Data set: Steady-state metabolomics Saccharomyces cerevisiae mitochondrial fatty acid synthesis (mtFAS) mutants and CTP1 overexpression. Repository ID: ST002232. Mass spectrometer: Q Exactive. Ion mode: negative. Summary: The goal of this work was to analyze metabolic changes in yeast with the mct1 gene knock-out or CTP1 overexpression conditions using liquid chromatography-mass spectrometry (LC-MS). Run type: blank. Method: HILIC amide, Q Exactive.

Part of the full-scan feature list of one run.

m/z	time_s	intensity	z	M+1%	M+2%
198.079	101	2.0e7	1	13	-
213.089	101	1.8e7	-	-	-
225.089	101	1.8e7	1	12	-
155.037	101	1.4e7	1	10	-
237.089	101	1.4e7	1	9	-
210.078	101	1.3e7	-	-	-
196.063	101	1.3e7	1	11	-
120.021	101	1.2e7	-	-	-
211.074	101	1.1e7	-	-	-
182.047	101	1.1e7	-	-	-
200.094	101	1.1e7	-	-	-
156.057	101	1.1e7	1	13	36
147.031	101	1.1e7	-	-	-
158.047	101	9.9e6	-	-	-
252.100	101	9.9e6	-	-	-
187.063	101	9.8e6	-	-	-
142.041	101	9.2e6	-	-	-
83.025	102	3.2e7	-	-	-
107.037	106	8.3e7	1	4	-
131.036	106	7.6e7	1	6	-
130.041	106	7.6e7	1	7	6
83.025	106	5.6e7	1	4	-
118.041	106	5.0e7	1	7	-
107.045	106	4.1e7	1	2	-
90.010	106	3.3e7	1	4	-
172.063	106	3.1e7	1	10	-
122.036	106	2.0e7	1	6	-
146.036	106	2.0e7	-	-	-
155.037	106	1.7e7	-	-	-
225.089	106	1.7e7	1	12	-
184.063	106	1.6e7	-	-	-
196.063	106	1.3e7	-	-	-
143.036	106	1.2e7	-	-	-
93.010	106	1.2e7	-	-	-
182.047	106	1.2e7	-	-	-
173.047	106	1.2e7	-	-	-
211.074	106	1.1e7	1	9	24
161.047	106	1.1e7	1	7	-
120.021	106	1.1e7	-	-	-
147.031	106	1.1e7	-	-	-
119.025	106	1.1e7	-	-	-
159.031	106	1.0e7	-	-	-
158.047	106	1.0e7	-	-	-
212.094	106	9.3e6	-	-	-
134.895	107	1.0e7	-	-	-
106.041	108	5.6e8	-	-	-
118.041	109	2.9e7	-	-	-
130.041	110	4.6e7	-	-	-
252.100	110	9.8e6	1	11	-
106.041	111	4.2e8	-	-	-
83.025	111	3.4e7	-	-	-
83.025	114	3.4e7	-	-	-
131.037	116	3.9e7	1	6	-
89.015	116	1.2e7	1	5	5
107.037	116	4.2e7	-	-	-
90.010	116	1.8e7	1	3	-
116.026	116	1.5e7	-	-	-
155.037	116	9.5e6	-	-	-
106.041	119	5.5e8	-	-	-
118.041	119	3.1e7	-	-	-
107.037	121	7.2e7	1	4	-
131.036	121	6.3e7	1	6	14
130.041	121	6.3e7	1	7	6
83.025	121	5.8e7	1	3	-
120.057	121	4.5e7	1	6	5
118.041	121	4.5e7	1	6	4
107.045	121	3.6e7	-	-	-
171.068	121	3.4e7	1	10	6
91.030	121	3.1e7	-	-	-
109.041	121	3.0e7	1	5	-
90.010	121	2.8e7	1	4	-
159.068	121	2.6e7	1	9	-
134.036	121	2.6e7	-	-	-
172.063	121	2.4e7	1	9	18
116.026	121	2.1e7	1	6	-
186.078	121	1.9e7	1	10	-
92.026	121	1.9e7	1	4	-
146.036	121	1.9e7	1	9	-
147.068	121	1.9e7	1	9	-
122.036	121	1.8e7	-	-	-
144.057	121	1.7e7	1	9	24
198.078	121	1.6e7	1	9	-
163.063	121	1.6e7	1	8	-
89.015	121	1.4e7	1	6	7
225.089	121	1.3e7	1	13	-
184.063	121	1.3e7	1	11	-
155.036	121	1.2e7	1	9	-
107.025	121	1.2e7	1	5	-
175.063	121	1.2e7	-	-	-
173.047	121	1.1e7	1	8	-
196.063	121	1.1e7	1	9	-
183.068	121	1.1e7	1	13	17
210.078	121	1.0e7	1	12	5
156.057	121	9.7e6	1	10	36
187.062	121	9.3e6	1	12	-
182.047	121	9.1e6	-	-	-
91.030	124	2.8e7	-	-	-
83.025	125	5.5e7	-	-	-
90.010	125	2.8e7	1	4	-
83.025	128	2.8e7	-	-	-
